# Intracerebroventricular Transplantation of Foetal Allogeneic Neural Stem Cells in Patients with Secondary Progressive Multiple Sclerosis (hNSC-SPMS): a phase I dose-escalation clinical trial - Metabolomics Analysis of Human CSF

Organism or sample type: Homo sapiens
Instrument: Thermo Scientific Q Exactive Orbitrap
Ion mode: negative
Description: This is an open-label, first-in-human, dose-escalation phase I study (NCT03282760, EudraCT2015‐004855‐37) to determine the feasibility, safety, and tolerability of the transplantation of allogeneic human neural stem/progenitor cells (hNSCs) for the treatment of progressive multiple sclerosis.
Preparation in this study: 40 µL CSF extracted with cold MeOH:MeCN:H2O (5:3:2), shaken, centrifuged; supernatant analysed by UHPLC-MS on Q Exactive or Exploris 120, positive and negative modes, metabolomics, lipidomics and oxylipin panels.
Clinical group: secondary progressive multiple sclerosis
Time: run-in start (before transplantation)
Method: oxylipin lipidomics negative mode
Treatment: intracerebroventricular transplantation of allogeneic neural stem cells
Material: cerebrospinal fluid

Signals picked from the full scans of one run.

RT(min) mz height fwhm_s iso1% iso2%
5.28 375.0245 9.0e4 2 - -
5.28 286.0649 2.8e5 3 - -
5.28 301.0409 2.6e5 3 - -
5.28 239.6707 2.6e5 2 - -
5.28 164.8180 2.5e5 2 - -
5.28 224.6717 2.1e5 1 - -
5.28 167.0192 2.1e5 3 - -
5.28 240.6648 1.9e5 2 - -
5.28 639.1824 1.8e5 3 - -
5.28 150.9877 1.8e5 3 - -
5.28 243.0352 1.3e5 2 - -
5.28 152.0048 1.1e5 2 - -
5.28 192.9804 9.5e4 2 - -
5.29 206.9963 3.1e5 3 - -
5.29 221.0485 2.3e5 3 - -
5.29 387.0971 1.2e5 3 - -
5.29 287.0618 1.9e5 3 - -
5.29 598.1299 1.3e5 3 - -
5.29 242.0386 1.2e5 4 - -
5.29 301.0056 9.5e4 3 - -
5.30 168.0364 1.9e5 3 - -
5.30 391.0737 1.6e5 3 - -
5.30 316.0585 1.1e5 3 - -
5.30 145.0494 7.9e4 2 - -
5.30 106.0397 5.8e4 14 - -
5.30 553.1100 2.7e5 2 - -
5.30 643.1405 1.5e5 2 54 -
5.30 449.3116 1.4e5 3 - -
5.30 433.0657 1.1e5 2 - -
5.30 436.0824 9.2e4 4 - -
5.30 120.0554 8.0e4 1 - -
5.30 115.0387 6.6e4 3 - -
5.31 223.1223 1.9e5 2 - -
5.31 577.1050 8.1e4 4 - -
5.31 133.0678 6.9e4 4 - -
5.32 391.0193 2.0e5 3 - -
5.32 599.1140 1.4e5 2 - -
5.32 567.0888 2.9e5 4 47 30
5.32 239.1608 1.3e5 2 - -
5.32 495.0489 1.1e5 2 - -
5.32 607.4697 8.9e4 3 - -
5.32 575.0701 8.2e4 2 - -
5.33 403.0918 3.7e4 4 - -
5.33 433.0107 8.8e4 2 46 -
5.33 121.0282 4.7e4 17 - -
5.33 134.0348 4.0e4 3 - -
5.34 595.1011 1.1e5 3 33 -
5.34 657.1584 6.7e4 15 - -
5.34 649.0890 6.1e4 2 - -
5.34 154.0863 3.5e4 17 - -
5.34 606.3783 2.7e4 2 - -
5.34 451.0228 5.5e4 2 - -
5.34 159.8929 4.0e4 16 - -
5.34 299.2588 3.9e4 2 - -
5.34 107.0237 3.8e4 1 - -
5.34 141.0658 3.1e4 17 - -
5.34 146.9223 2.9e4 4 - -
5.34 156.8938 2.6e4 16 - -
5.34 157.0973 2.5e4 5 - -
5.34 167.0817 2.4e4 16 - -
5.34 745.1394 2.2e4 1 - -
5.35 300.0253 3.2e5 3 - -
5.35 301.0231 2.2e5 3 - -
5.35 729.1788 6.2e4 15 - -
5.35 433.0292 4.8e4 5 - -
5.35 129.0545 6.7e4 18 - -
5.35 203.0595 2.6e4 8 - -
5.35 233.0278 2.5e4 2 - -
5.36 301.0055 3.2e4 4 - -
5.36 302.0224 2.7e4 3 - -
5.36 129.9745 2.1e4 5 - -
5.36 431.0327 1.6e5 8 45 -
5.36 660.0282 4.8e4 6 - -
5.36 157.0861 4.7e4 16 - -
5.37 317.1062 6.1e4 5 - -
5.37 557.0591 4.7e4 2 53 -
5.37 379.2685 3.7e4 14 - -
5.37 731.1777 3.3e4 12 - -
5.37 659.0820 2.9e4 4 - -
5.37 128.0341 2.3e4 15 - -
5.38 601.1111 3.2e4 2 - -
5.38 599.3207 2.3e4 3 - -
5.39 553.1094 1.0e5 2 50 31
5.39 467.0527 5.4e4 2 - -
5.39 643.1418 5.0e4 3 51 -
5.39 437.0250 4.7e4 2 34 -
5.39 525.0793 3.1e4 4 - -
5.39 616.1048 3.0e4 3 54 -
5.39 509.0643 2.9e5 2 36 27
5.39 391.0195 1.8e5 2 23 17
5.39 589.0868 1.6e5 3 54 66
5.39 531.0464 1.4e5 2 42 20
5.39 759.0437 1.0e5 3 59 49
5.39 433.0665 8.8e4 2 29 -
5.39 662.0562 6.4e4 2 52 34
5.39 735.0351 6.1e4 2 54 41
5.39 527.0205 5.0e4 2 35 -
5.39 535.0983 5.0e4 3 40 40
5.39 453.1625 4.6e4 3 - -
5.39 576.9969 4.0e4 2 48 -
5.39 661.0253 3.9e4 4 - -
5.39 318.9799 3.6e4 2 - -
5.39 491.0902 3.5e4 4 33 -
5.39 361.0271 2.8e4 2 - -
5.39 687.0765 2.7e4 2 - -
5.39 259.1187 2.6e4 3 - -
5.39 149.0710 2.4e4 15 - -
5.39 716.9965 2.3e4 1 - -
5.39 703.1086 2.3e4 3 64 -
5.39 479.0719 2.1e4 2 - -
5.40 418.9584 2.0e5 2 39 20
5.40 689.0928 1.3e5 2 47 37
5.40 713.0532 1.3e5 2 59 37
5.40 689.0303 3.7e4 2 58 -
5.40 703.0248 3.6e4 2 59 67
5.40 657.0199 3.0e4 2 - -
5.40 164.8174 2.7e4 2 - -
5.40 182.0815 2.1e4 15 - -
5.41 239.4450 1.1e5 2 - -
5.41 137.0264 6.9e4 2 - -
5.41 215.0092 3.0e4 16 - -
5.41 683.0929 2.7e4 3 - -
5.41 216.1237 2.6e4 13 - -
5.41 497.0930 1.3e5 13 39 55
5.41 223.3755 1.2e5 2 - -
5.41 222.6836 6.5e4 2 - -
5.41 238.6773 6.0e4 2 - -
5.41 165.2611 3.9e4 3 - -
5.41 655.0684 2.1e4 6 55 -
5.42 439.2832 4.4e4 3 26 41
5.43 489.2778 2.0e4 6 - -
5.44 433.0114 1.3e5 4 37 23
5.44 649.0891 1.1e5 3 58 77
5.44 271.2280 9.7e4 4 20 -
5.44 451.0228 9.3e4 4 32 19
5.44 591.0498 3.8e4 4 49 -
5.44 773.0952 2.7e4 3 77 55
5.44 569.0672 2.6e4 6 50 -
5.44 595.1017 1.9e5 3 56 41
5.44 493.0697 9.5e4 5 41 27
5.44 505.0515 4.4e4 7 44 -
5.44 573.0901 3.7e4 4 51 67
5.44 537.1142 3.4e4 4 52 -
5.44 369.3008 2.3e4 3 - -
5.45 659.4018 3.4e4 3 42 -
5.45 457.3174 3.2e4 3 29 -
5.46 295.1893 4.1e4 2 - -
5.47 227.2013 8.9e4 5 15 -
5.47 185.0995 2.3e4 6 - -
5.47 283.9944 2.1e4 3 - -
5.48 490.9963 2.0e5 3 48 28
5.48 739.0877 1.6e5 3 67 43
5.48 717.1057 1.2e5 3 63 53
5.48 734.0959 8.3e4 3 64 42
5.48 761.1326 5.7e4 2 56 48
5.48 755.1337 3.7e4 2 - -
5.48 653.0865 3.6e4 6 - -
5.48 721.1291 2.1e5 3 65 74
5.48 649.0353 9.9e4 2 54 33
5.48 137.0264 5.7e4 8 - -
5.48 307.0471 4.9e4 3 - -
5.48 233.0280 4.8e4 3 - -
5.48 641.1075 4.5e4 3 44 -
5.48 159.0085 4.4e4 2 - -
5.48 463.0959 2.1e4 1 - -
5.48 616.0744 2.1e4 4 - -
5.49 224.0321 1.1e5 7 - -
5.49 748.1477 2.4e4 3 - -
5.49 568.3624 7.5e4 3 36 -
5.51 327.2331 1.6e5 2 25 -
5.51 374.0634 5.7e4 6 - -
5.51 597.0807 3.9e4 3 50 -
5.51 685.4176 2.9e4 3 - -
5.51 395.2201 2.3e4 2 - -
5.51 112.9843 3.1e5 10 - -
5.51 659.0273 1.3e5 2 58 51
5.51 731.0671 8.4e4 5 69 57
5.51 323.2206 7.8e4 3 - -
5.51 585.5104 6.8e4 2 33 -
5.51 171.1018 5.9e4 16 - -
5.51 691.4280 4.7e4 5 52 -
5.51 643.0856 4.2e4 2 57 41
5.51 316.9482 4.2e4 9 - -
5.51 613.5415 3.5e4 3 38 -
5.51 284.2675 3.4e4 3 - -
5.51 116.9196 3.0e4 8 - -
5.51 359.0110 2.7e4 3 - -
5.51 159.9780 2.4e4 16 - -
5.51 192.9281 2.1e4 16 - -
5.52 299.2591 5.1e4 3 - -
5.52 429.1952 2.2e4 3 - -
5.52 352.2858 2.0e4 2 - -
5.53 655.0685 4.8e4 3 56 -
5.54 613.0761 3.2e5 2 49 34
5.54 431.0327 1.7e5 8 - -
5.54 649.0546 7.1e4 2 51 64
5.54 297.2437 7.0e4 5 - -
5.54 659.0823 4.5e4 2 49 34
5.54 121.0395 2.7e4 16 - -
5.54 583.0277 2.4e4 2 - -
5.54 523.0264 2.1e4 2 - -
5.54 301.0232 2.8e5 7 - -
5.54 282.9949 8.8e4 4 - -
5.54 583.1190 3.8e4 2 - -
5.54 717.4438 3.3e4 5 40 -
5.55 223.3765 4.5e4 2 - -
5.55 239.4458 3.6e4 3 - -
5.55 165.2616 2.6e4 4 - -
5.56 557.0598 1.7e5 3 47 66
5.56 447.0824 6.3e4 2 41 -
5.56 755.1330 4.8e4 3 - -
5.56 222.6832 2.5e4 6 - -
5.56 238.6768 2.1e4 6 - -
5.56 739.0878 1.7e5 2 55 41
5.56 785.0930 9.6e4 2 72 50
5.56 649.0349 7.6e4 2 - -
5.56 641.1074 4.8e4 4 62 48
5.56 589.0703 3.1e4 1 - -
5.56 742.1201 2.1e4 2 - -
5.57 490.9965 2.8e5 3 38 31
5.57 723.1277 8.2e4 3 60 -
5.57 457.3174 5.2e4 3 - -
5.57 163.0606 3.9e4 3 - -
5.57 525.0786 3.3e4 3 - -
5.57 740.1218 2.2e4 2 - -
5.57 734.0962 1.7e5 2 61 50
5.57 611.1150 8.3e4 3 51 26
5.57 511.2338 7.4e4 18 - -
5.57 775.1475 6.4e4 3 61 40
5.57 775.1842 5.0e4 3 70 35
5.57 759.1138 4.7e4 3 68 -
5.57 748.1468 4.2e4 2 51 36
5.57 627.0560 3.5e4 3 59 -
5.57 480.3100 2.6e4 2 - -
5.57 474.1611 2.4e4 2 - -
5.57 625.1306 2.1e4 3 - -
5.58 112.9843 2.9e5 5 - -
5.58 657.0472 9.0e4 3 55 39
5.58 729.0869 3.1e4 2 59 -
5.58 160.9728 2.2e4 6 - -
5.59 509.0099 1.1e5 3 40 -
5.59 269.2123 9.5e4 18 - -
5.59 573.0906 8.4e4 2 - -
5.59 667.5335 7.6e4 2 43 -
5.59 463.2342 6.6e4 11 - -
5.59 585.5107 6.2e4 3 - -
5.59 523.0616 6.1e4 2 34 -
5.59 421.0299 6.0e4 2 - -
5.59 595.1013 5.9e4 2 - -
5.59 474.1920 5.3e4 3 - -
5.59 302.9851 5.3e4 2 - -
5.59 185.1176 5.1e4 17 - -
5.59 418.9592 4.2e4 3 - -
5.59 505.1498 3.8e4 1 - -
5.59 257.1757 3.6e4 2 - -
5.59 504.1505 3.6e4 2 - -
5.59 397.2360 3.3e4 2 - -
5.59 628.1477 3.0e4 1 - -
5.59 269.2486 2.5e4 2 - -
5.59 187.1332 2.3e4 2 - -
5.59 419.9590 2.0e4 1 - -
5.59 493.0696 3.3e5 2 41 28
5.59 537.1141 2.3e5 2 49 39
5.59 375.0245 1.9e5 3 25 -
5.59 139.0059 1.1e5 6 - -
5.59 429.1953 8.5e4 2 - -
5.59 103.0385 8.3e4 5 - -
5.59 407.2652 7.6e4 2 - -
5.59 451.0589 6.3e4 2 - -
5.59 213.1492 5.6e4 17 - -
5.59 515.0520 5.1e4 2 - -
5.59 575.0879 4.9e4 2 - -
5.59 519.1033 4.8e4 2 - -
5.59 627.1466 3.8e4 2 - -
5.59 383.1022 3.2e4 1 - -
5.59 345.0321 3.1e4 2 - -
5.59 506.1507 3.1e4 1 - -
5.59 645.0657 2.7e4 2 - -
5.59 584.1191 2.6e4 3 - -
5.60 227.1651 3.2e4 16 - -
5.60 659.5476 2.9e4 1 - -
5.60 512.2374 2.6e4 10 - -
5.60 379.1563 2.5e4 3 - -
5.60 472.1603 2.3e4 3 - -
5.60 303.2331 8.7e4 2 - -
5.60 159.0652 3.2e4 9 - -
5.61 253.2173 8.0e4 3 - -
5.61 145.0494 6.3e4 3 - -
5.62 283.2643 2.6e5 4 22 -
5.62 339.0020 1.6e5 3 - -
5.62 338.9887 1.4e5 2 - -
5.62 375.0591 7.7e4 2 - -
5.62 301.0231 3.3e5 3 - -
5.62 639.1276 2.5e5 2 - -
5.62 461.3958 2.2e5 2 - -
5.62 281.0159 2.1e5 3 - -
5.62 393.0706 2.0e5 3 - -
5.62 549.1313 2.0e5 4 - -
5.62 120.8254 1.9e5 3 - -
5.62 431.1230 1.9e5 3 - -
5.62 462.3967 1.6e5 1 - -
5.62 448.0827 1.5e5 2 - -
5.62 355.0339 1.4e5 2 - -
5.62 579.1801 1.1e5 3 - -
5.62 643.0859 1.0e5 2 - -
5.62 530.1358 7.5e4 3 - -
5.62 461.8419 7.5e4 2 - -
5.62 560.1479 7.5e4 3 - -
5.62 156.9800 6.2e4 2 - -
5.62 283.9942 6.2e4 1 - -
5.63 537.1333 1.9e5 3 - -
5.63 115.4047 1.8e5 2 - -
5.63 460.8457 1.7e5 3 - -
5.63 653.0877 1.6e5 2 - -
5.63 208.9757 1.3e5 2 - -
5.63 301.0057 9.3e4 3 - -
5.63 377.0030 9.0e4 4 - -
5.63 120.9595 8.9e4 3 - -
5.63 120.9417 7.7e4 3 - -
5.63 121.0930 5.9e4 3 - -
5.63 241.2170 5.0e4 4 - -
5.63 633.0572 1.8e5 3 - -
5.64 550.1312 1.1e5 3 - -
5.64 505.9415 2.6e5 3 - -
5.64 112.9843 2.1e5 2 - -
5.64 419.0518 6.4e4 4 - -
5.65 510.3194 1.6e5 3 - -
5.65 529.1039 1.6e5 3 - -
5.65 495.0484 8.5e4 2 - -
5.65 450.0433 8.2e4 2 - -
5.65 451.0402 6.9e4 2 - -
5.65 611.1329 3.3e5 2 53 44
5.65 449.0444 1.4e5 4 - -
5.65 491.0910 9.0e4 3 - -
5.66 525.0769 1.3e5 2 - -
5.66 367.2638 5.8e4 2 - -
5.66 570.0884 5.1e4 3 - -
5.67 265.1477 3.9e4 6 - -
5.67 725.0867 2.0e5 2 72 97
5.68 581.0493 2.3e5 2 - -
5.68 707.0761 2.1e5 2 59 90
5.68 509.0100 1.8e5 1 - -
5.68 167.0192 1.7e5 2 - -
5.68 150.9878 1.1e5 2 - -
5.68 490.9983 1.1e5 1 - -
5.68 717.1062 1.0e5 1 - -
5.68 301.0410 1.0e5 2 - -
5.68 243.0531 9.7e4 2 - -
5.68 583.0494 8.7e4 2 - -
5.68 169.0336 8.0e4 2 - -
5.68 714.2022 4.9e4 2 - -
5.68 698.1686 4.8e4 2 - -
5.68 583.0272 4.8e4 2 - -
5.68 117.9274 4.3e4 4 - -
5.68 433.1030 2.8e5 2 35 21
5.68 300.0433 2.7e5 2 - -
5.68 315.0575 2.7e5 3 - -
5.68 285.0649 1.8e5 2 - -
5.68 672.1480 1.7e5 3 68 -
5.68 136.0467 1.7e5 3 - -
5.68 225.0073 1.1e5 3 - -
5.68 211.0459 1.1e5 2 - -
5.68 210.0660 9.7e4 3 - -
5.68 241.0388 8.7e4 2 - -
5.68 227.0217 8.2e4 2 - -
5.68 133.0678 7.5e4 2 - -
5.68 422.1905 6.8e4 3 - -
5.68 283.0858 6.1e4 2 - -
5.69 699.1864 2.7e5 2 54 50
5.69 313.6556 1.7e5 2 - -
5.69 165.2605 1.6e5 1 - -
5.69 164.8179 1.1e5 2 - -
5.69 499.3645 6.7e4 3 - -
5.69 750.0792 5.1e4 1 - -
5.69 341.0739 4.3e4 2 - -
5.69 565.0165 4.1e4 2 - -
5.69 379.2689 3.9e4 5 - -
5.70 156.9800 3.0e4 5 - -
5.70 747.1188 8.3e4 2 39 -
5.70 674.1470 3.6e4 3 - -
5.70 131.0348 2.1e4 1 - -
5.71 156.8940 2.2e4 2 - -
5.71 340.2035 3.7e4 6 - -
5.71 781.0959 2.3e4 2 - -
5.72 162.8925 2.9e4 5 - -
5.72 312.4959 6.5e4 3 - -
5.72 460.0755 3.2e4 1 - -
5.72 656.9129 2.4e4 2 - -
5.72 297.5819 2.2e4 2 - -
5.73 521.1370 2.0e5 2 37 30
5.73 613.0761 1.5e5 2 52 44
5.73 378.2761 5.5e4 6 - -
5.73 749.0780 5.1e4 4 - -
5.73 432.0322 4.4e4 5 - -
5.73 223.3758 4.4e4 2 - -
5.73 433.0297 2.7e4 3 - -
5.73 739.1030 2.6e4 2 - -
5.73 505.9215 2.1e4 1 - -
5.73 795.1479 2.1e5 2 66 77
5.73 785.0545 1.3e5 2 63 94
